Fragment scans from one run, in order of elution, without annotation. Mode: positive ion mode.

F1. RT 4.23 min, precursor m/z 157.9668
#M/Z,I
158.1645,0.01
158.1568,0.02
158.1201,0.01
158.0953,1.00
158.0750,0.02
158.0452,0.01
158.0010,0.45
157.1694,0.01
157.1043,0.05
157.0936,0.01
157.0809,0.05
157.0679,0.02
157.0606,0.02
157.0393,0.02
156.9942,0.01

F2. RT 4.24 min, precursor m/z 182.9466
#M/Z,I
178.9930,0.54
155.0857,1.00
153.0129,0.47

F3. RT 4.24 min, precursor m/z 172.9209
#M/Z,I
159.1024,0.04
159.0654,0.04
159.0033,0.03
158.1016,0.02
158.0910,0.02
158.0010,1.00
157.1318,0.03
155.9774,0.03
155.1065,0.02
155.0109,0.04

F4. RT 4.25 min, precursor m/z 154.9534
#M/Z,I
155.1610,0.03
155.1217,0.13
155.0860,0.10
154.9896,1.00
154.9575,0.04
154.1606,0.04
154.1547,0.04
154.1259,0.03
154.0811,0.03
154.0447,0.03
154.0159,0.13
153.9959,0.20

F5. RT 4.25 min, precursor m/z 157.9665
#M/Z,I
156.0448,1.00

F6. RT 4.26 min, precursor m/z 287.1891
#M/Z,I
271.1929,0.05
268.9767,0.13
257.1362,0.07
254.8585,0.05
250.9026,0.05
249.1111,0.06
249.0555,0.12
249.0418,0.09
247.9443,0.08
247.0471,0.06
245.9952,0.17
244.9924,0.13
236.1653,0.06
230.8891,0.06
229.8809,0.05
227.9285,0.05
220.9513,0.05
216.8654,0.06
208.0431,0.05
206.9408,0.05
206.9241,0.23
206.9091,0.07
205.8807,0.05
204.9442,0.05
204.9165,0.07
204.8870,0.06
203.1656,0.05
203.0862,0.06
190.1256,0.05
187.9119,0.05
185.1866,0.06
184.1692,1.00
181.9139,0.08
170.1503,0.17
162.9998,0.05
150.9684,0.06

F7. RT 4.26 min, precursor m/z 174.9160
#M/Z,I
161.1269,0.04
161.0567,0.03
159.1195,0.03
159.1080,0.07
158.9971,0.05
158.9636,0.05
158.9560,0.03
158.1075,0.04
158.0032,1.00
155.0902,0.03

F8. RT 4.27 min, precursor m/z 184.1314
#M/Z,I
176.9728,1.00
168.0150,1.00
155.1047,0.80

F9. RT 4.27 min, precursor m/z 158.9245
#M/Z,I
159.1163,0.07
159.1016,0.14
159.0765,0.01
159.0697,0.01
159.0063,0.03
158.9730,0.01
158.9596,0.06
158.9512,0.02
158.1590,0.03
158.1521,0.03
158.1256,0.01
158.0965,1.00
158.0690,0.01
158.0004,0.45

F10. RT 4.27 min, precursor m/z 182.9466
#M/Z,I
167.0114,1.00
166.9861,0.72
166.0807,0.79
155.0886,0.76
153.0134,0.50

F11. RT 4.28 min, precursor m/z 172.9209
#M/Z,I
170.9745,0.02
159.1047,0.02
158.8114,0.02
158.1181,0.03
158.0956,0.03
158.0022,1.00
156.0171,0.05
155.9848,0.03
154.9905,0.05
153.8637,0.04
151.9818,0.03

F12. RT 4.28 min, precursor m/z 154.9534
#M/Z,I
152.1525,1.00

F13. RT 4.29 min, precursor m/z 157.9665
#M/Z,I
158.1856,0.01
158.1545,0.06
158.1457,0.01
158.1188,0.01
158.0961,1.00
158.0706,0.01
158.0305,0.01
158.0023,0.42
157.1352,0.01
157.1049,0.02
157.0921,0.03
157.0591,0.01
157.0465,0.02
157.0029,0.01
156.9891,0.01

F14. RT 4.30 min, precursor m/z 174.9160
#M/Z,I
164.0426,0.03
161.0973,0.03
160.9636,0.04
160.1260,0.04
160.1175,0.03
159.1090,0.10
159.0844,0.04
159.0104,0.03
158.9626,0.03
158.0001,1.00
157.8619,0.09
155.9769,0.05
154.0415,0.03
150.0263,0.04

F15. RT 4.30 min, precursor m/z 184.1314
#M/Z,I
169.8775,0.38
165.9799,0.34
161.0887,0.33
160.9205,0.29
159.0510,0.29
155.0855,1.00

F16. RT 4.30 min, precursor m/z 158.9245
#M/Z,I
156.0285,1.00

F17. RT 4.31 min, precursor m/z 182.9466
#M/Z,I
165.9879,0.58
165.0533,0.67
155.0846,1.00

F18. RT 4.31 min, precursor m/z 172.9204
#M/Z,I
166.0152,0.05
163.1431,0.06
159.0932,0.09
159.0246,0.06
159.0061,0.06
158.9631,0.08
158.0087,0.44
158.0015,1.00
156.0704,0.05
154.0385,0.05
153.0854,0.05
149.9887,0.04

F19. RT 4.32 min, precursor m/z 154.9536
#M/Z,I
155.1181,0.03
155.0941,0.02
155.0838,0.06
155.0674,0.02
154.9908,1.00
154.0918,0.02
154.0661,0.05
154.0557,0.02
153.9974,0.05
153.9618,0.02

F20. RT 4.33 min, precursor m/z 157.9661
#M/Z,I
158.1530,0.01
158.1262,0.02
158.0956,1.00
158.0022,0.67
157.1788,0.01
157.1023,0.01
157.0909,0.01
157.0807,0.05
157.0593,0.02
157.0013,0.01

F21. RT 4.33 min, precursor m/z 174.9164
#M/Z,I
159.1195,0.06
158.9633,0.13
158.9506,0.03
158.1133,0.03
158.0028,1.00
151.8549,0.02

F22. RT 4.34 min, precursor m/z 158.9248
#M/Z,I
159.1079,0.07
159.0983,0.13
159.0728,0.02
159.0466,0.02
159.0019,0.04
158.9613,0.09
158.1639,0.02
158.1553,0.01
158.1440,0.01
158.0955,1.00
158.0696,0.01
158.0627,0.01
158.0300,0.01
158.0026,0.55

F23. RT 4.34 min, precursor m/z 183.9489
#M/Z,I
169.1257,0.58
168.0613,1.00
166.0844,0.31
155.1310,0.32

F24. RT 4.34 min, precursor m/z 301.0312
#M/Z,I
285.1743,0.21
283.2106,0.15
283.1830,0.10
280.1821,0.11
280.1569,0.22
267.9583,0.10
263.8631,0.17
262.8670,0.11
262.8550,0.15
261.1773,0.13
261.0806,0.10
260.9549,0.11
259.0841,0.15
259.0552,0.23
257.0334,0.15
256.1106,0.10
255.0692,0.18
243.8833,0.16
241.0930,0.14
240.9343,0.13
230.9203,0.14
224.1587,0.12
223.0568,0.10
221.9594,0.27
219.9469,0.29
218.9743,0.26
218.8736,0.10
217.8635,1.00
217.0547,0.12
215.9030,0.10
203.1721,0.11
189.1633,0.23
186.1184,0.11
176.9856,0.14

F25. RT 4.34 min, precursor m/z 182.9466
#M/Z,I
178.9905,0.55
173.1166,0.97
167.0109,0.69
155.0828,1.00
153.0947,0.59

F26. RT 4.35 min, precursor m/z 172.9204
#M/Z,I
170.8931,0.04
159.1236,0.11
159.1011,0.03
159.0009,0.03
158.9641,0.05
158.9560,0.06
158.0012,1.00
157.9802,0.03
156.9737,0.05
155.0016,0.04
154.9877,0.09
154.9612,0.07
150.9803,0.03

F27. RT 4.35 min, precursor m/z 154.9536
#M/Z,I
152.0087,1.00

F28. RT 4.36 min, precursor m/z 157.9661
#M/Z,I
156.1147,1.00

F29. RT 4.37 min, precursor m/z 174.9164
#M/Z,I
163.0607,0.03
161.1008,0.04
160.0938,0.04
159.0320,0.09
158.9603,0.15
158.0922,0.04
158.0011,1.00
156.1786,0.03
156.0397,0.03

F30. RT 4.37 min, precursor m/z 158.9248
#M/Z,I
157.0891,1.00
155.0267,0.96
150.9907,0.91

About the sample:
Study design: Eelgrass (Zostera marina) leaf surface and whole tissue metabolites were compared across extraction methods by LC-MS/MS to understand chemical defence against epiphytic yeasts. Surface extracts were obtained by C18 adsorption or isopropanol dipping, and whole leaf extracts by methanol extraction before and after surface removal.
Run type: blank
Method: UPLC-QTOF DDA MS/MS, 1 uL injection
Dataset: Zostera 171106 CDWpeak 150-1200mz
Tags: seagrass
MassIVE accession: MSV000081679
